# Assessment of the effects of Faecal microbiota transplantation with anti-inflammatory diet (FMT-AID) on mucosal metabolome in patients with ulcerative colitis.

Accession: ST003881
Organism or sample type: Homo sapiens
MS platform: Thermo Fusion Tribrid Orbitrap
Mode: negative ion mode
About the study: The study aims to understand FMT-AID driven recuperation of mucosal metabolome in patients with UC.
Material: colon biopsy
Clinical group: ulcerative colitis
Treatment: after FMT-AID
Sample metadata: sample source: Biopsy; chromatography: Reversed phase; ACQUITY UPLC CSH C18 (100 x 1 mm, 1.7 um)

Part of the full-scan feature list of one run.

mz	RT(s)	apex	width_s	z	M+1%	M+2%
359.0734	150	6.0e4	32	1	14	-
173.5393	150	3.0e4	18	-	-	-
278.0182	150	1.8e4	43	-	-	-
260.0090	150	1.1e4	11	-	-	-
252.9164	150	1.0e4	53	-	-	-
327.9970	150	9.5e3	9	-	-	-
239.0151	150	7.9e3	12	-	-	-
260.0453	150	7.8e3	18	-	-	-
341.0391	152	5.6e4	20	1	13	-
88.0402	152	4.6e4	16	-	-	-
374.1207	152	4.3e4	12	1	14	-
191.9463	152	3.9e4	48	-	-	-
90.9936	152	3.3e4	7	-	-	-
455.9723	152	2.1e4	16	-	-	-
290.0651	152	1.7e4	21	-	-	-
333.0321	152	1.2e4	23	-	-	-
189.0213	152	1.2e4	119	-	-	-
333.0578	152	8.9e3	16	-	-	-
243.1044	152	8.6e3	14	-	-	-
289.0802	152	7.8e3	7	-	-	-
360.9983	154	8.0e4	21	1	9	-
387.9849	154	7.1e4	20	1	14	-
357.0553	154	6.3e4	18	1	15	-
379.0373	154	6.0e4	18	1	16	-
319.0784	154	5.6e4	16	-	-	-
333.0942	154	4.9e4	20	1	15	-
173.5385	154	3.2e4	14	-	-	-
110.0246	154	2.0e4	41	-	-	-
244.0595	154	1.8e4	18	-	-	-
200.0565	154	1.7e4	25	-	-	-
269.0589	154	1.5e4	20	-	-	-
299.1349	154	1.4e4	12	-	-	-
373.0203	154	1.3e4	20	-	-	-
342.9875	154	1.2e4	25	-	-	-
331.0785	154	8.4e3	16	-	-	-
377.9561	154	6.5e3	9	-	-	-
177.0204	154	6.4e3	30	-	-	-
102.9329	154	5.8e3	14	-	-	-
258.1097	156	7.7e4	21	1	10	-
175.0611	156	2.6e4	39	-	-	-
437.9673	156	1.7e4	21	-	-	-
243.0549	156	1.6e4	20	-	-	-
473.0741	156	1.4e4	21	-	-	-
325.0445	156	1.4e4	23	-	-	-
441.0078	156	7.5e3	7	-	-	-
156.0301	156	7.4e3	46	-	-	-
321.0154	157	3.3e4	44	-	-	-
326.0971	157	9.3e3	18	-	-	-
438.9852	157	7.6e3	11	-	-	-
90.9939	159	4.0e4	23	-	-	-
118.9985	159	1.3e4	108	-	-	-
232.9446	159	1.3e4	73	-	-	-
389.0029	159	1.3e4	39	-	-	-
259.9339	159	1.3e4	34	-	-	-
342.9973	159	9.0e3	37	-	-	-
243.9470	159	8.9e3	51	-	-	-
284.0258	159	8.6e3	21	-	-	-
112.0232	159	8.5e3	110	-	-	-
154.9186	159	4.8e3	28	-	-	-
129.9756	161	5.0e4	66	-	-	-
370.9976	161	1.1e4	20	-	-	-
158.9010	161	1.0e4	62	-	-	-
201.9062	161	9.5e3	27	-	-	-
187.9336	161	9.0e3	48	-	-	-
159.1026	161	8.0e3	76	-	-	-
195.9891	161	5.9e3	12	-	-	-
157.9008	163	8.1e4	66	-	-	-
226.9181	163	4.5e4	110	-	-	-
73.9704	163	1.8e4	247	-	-	-
273.0731	163	1.4e4	16	-	-	-
254.9171	163	1.4e4	57	-	-	-
196.8852	163	1.0e4	135	-	-	-
112.9877	163	8.1e3	11	-	-	-
169.0506	163	6.3e3	14	-	-	-
233.8863	163	6.1e3	9	-	-	-
186.9037	164	5.2e4	46	-	-	-
142.9532	164	1.9e4	37	-	-	-
241.8921	164	1.4e4	117	-	-	-
268.8685	164	9.6e3	44	-	-	-
158.0142	164	9.1e3	62	-	-	-
248.9038	164	8.3e3	46	-	-	-
172.0615	164	7.8e3	32	-	-	-
220.9088	164	7.3e3	53	-	-	-
166.0590	164	5.1e3	11	-	-	-
199.8812	166	2.5e4	30	-	-	-
202.9157	166	2.0e4	34	-	-	-
180.9125	166	1.1e4	103	-	-	-
180.8786	166	1.0e4	41	-	-	-
100.0038	166	9.2e3	362	-	-	-
112.0039	166	8.2e3	55	-	-	-
309.8797	166	7.8e3	30	-	-	-
216.9095	166	7.1e3	53	-	-	-
193.8395	166	7.1e3	25	-	-	-
238.8749	166	6.6e3	14	-	-	-
286.9699	166	5.8e3	12	-	-	-
148.9389	166	5.8e3	21	-	-	-
164.9474	168	8.6e4	112	-	-	-
91.0132	168	3.6e4	18	-	-	-
186.9295	168	3.3e4	96	-	-	-
142.9137	168	3.0e4	44	-	-	-
155.8740	168	1.6e4	32	-	-	-
258.9162	168	1.3e4	103	-	-	-
219.9313	168	1.2e4	82	-	-	-
102.9333	168	9.1e3	18	-	-	-
158.9086	168	8.9e3	46	-	-	-
123.9463	168	7.6e3	110	-	-	-
214.8489	168	6.7e3	14	-	-	-
303.9137	170	4.3e4	78	-	-	-
178.8804	170	2.4e4	32	-	-	-
173.0067	170	2.3e4	98	-	-	-
261.8511	170	2.0e4	106	-	-	-
236.9266	170	1.3e4	250	-	-	-
339.9923	170	1.2e4	199	-	-	-
440.8891	170	1.2e4	43	-	-	-
281.9502	170	1.1e4	16	-	-	-
356.8308	170	1.0e4	73	-	-	-
320.8865	170	8.2e3	35	-	-	-
187.9038	170	7.6e3	23	-	-	-
422.9626	170	7.4e3	44	-	-	-
508.8765	170	6.7e3	32	-	-	-
251.8525	170	6.6e3	14	-	-	-
174.9336	170	6.3e3	12	-	-	-
446.9061	171	1.2e4	39	-	-	-
376.0863	171	1.1e4	103	-	-	-
102.9486	171	7.9e3	55	-	-	-
325.9012	171	7.2e3	34	-	-	-
325.0658	171	7.0e3	14	-	-	-
213.8876	171	6.9e3	62	-	-	-
235.9446	171	6.7e3	11	-	-	-
168.0302	171	6.2e3	41	-	-	-
173.1183	171	6.0e3	12	-	-	-
72.9929	173	5.1e4	117	-	-	-
146.9232	173	2.8e4	82	-	-	-
291.8652	173	2.0e4	74	-	-	-
304.0634	173	1.2e4	14	-	-	-
325.0725	173	1.2e4	20	-	-	-
359.8526	173	1.2e4	73	-	-	-
251.9383	173	9.8e3	108	-	-	-
97.9593	173	8.7e3	99	-	-	-
266.0896	173	8.5e3	12	-	-	-
228.9603	173	7.4e3	18	-	-	-
103.9200	173	7.2e3	82	-	-	-
291.8746	173	5.7e3	23	-	-	-
159.0298	173	5.5e3	16	-	-	-
391.9003	173	5.4e3	18	-	-	-
514.8936	173	5.1e3	14	-	-	-
303.0836	175	4.3e4	25	-	-	-
302.0663	175	3.4e4	16	-	-	-
329.0853	175	1.9e4	21	-	-	-
76.0119	175	1.7e4	126	-	-	-
228.9967	175	1.4e4	90	-	-	-
309.8701	175	1.4e4	69	-	-	-
248.9189	175	1.3e4	50	-	-	-
114.9897	175	1.0e4	85	-	-	-
232.9351	175	1.0e4	64	-	-	-
420.2506	175	8.1e3	34	-	-	-
443.8656	175	7.4e3	27	-	-	-
200.8810	175	6.7e3	21	-	-	-
176.9521	175	6.3e3	55	-	-	-
161.0262	175	6.1e3	14	-	-	-
229.0830	175	5.2e3	12	-	-	-
102.0276	175	5.1e3	23	-	-	-
384.8752	175	5.1e3	19	-	-	-
171.0274	177	7.1e4	12	-	-	-
142.9961	177	3.4e4	103	-	-	-
232.9981	177	2.6e4	11	-	-	-
316.1152	177	1.2e4	23	-	-	-
208.9322	177	1.1e4	112	-	-	-
421.8837	177	9.3e3	67	-	-	-
311.8336	177	7.8e3	37	-	-	-
177.0207	177	5.7e3	12	-	-	-
275.9188	179	1.7e4	82	-	-	-
205.9327	179	1.6e4	113	-	-	-
336.0601	179	1.6e4	28	-	-	-
143.9326	179	1.1e4	106	-	-	-
359.8712	179	1.0e4	69	-	-	-
102.9332	179	9.6e3	12	-	-	-
234.9774	179	9.4e3	48	-	-	-
237.0882	179	9.0e3	16	-	-	-
300.9857	179	8.7e3	9	-	-	-
250.9787	179	6.9e3	14	-	-	-
111.0450	179	6.7e3	46	-	-	-
180.8996	179	5.8e3	32	-	-	-
198.9364	180	6.2e4	110	-	-	-
241.8827	180	3.7e4	108	-	-	-
291.8838	180	1.4e4	43	-	-	-
285.0731	180	8.8e3	19	-	-	-
384.9355	180	8.4e3	39	-	-	-
286.9084	180	8.2e3	50	-	-	-
187.8888	180	7.4e3	71	-	-	-
137.0355	180	7.0e3	28	-	-	-
200.9333	180	6.9e3	19	-	-	-
179.9362	182	2.2e4	90	-	-	-
151.0226	182	1.8e4	110	-	-	-
98.0246	182	1.5e4	405	-	-	-
328.9039	182	9.8e3	69	-	-	-
197.9402	182	8.1e3	27	-	-	-
170.9414	182	8.0e3	87	-	-	-
158.8930	182	8.0e3	106	-	-	-
203.9364	182	7.7e3	80	-	-	-
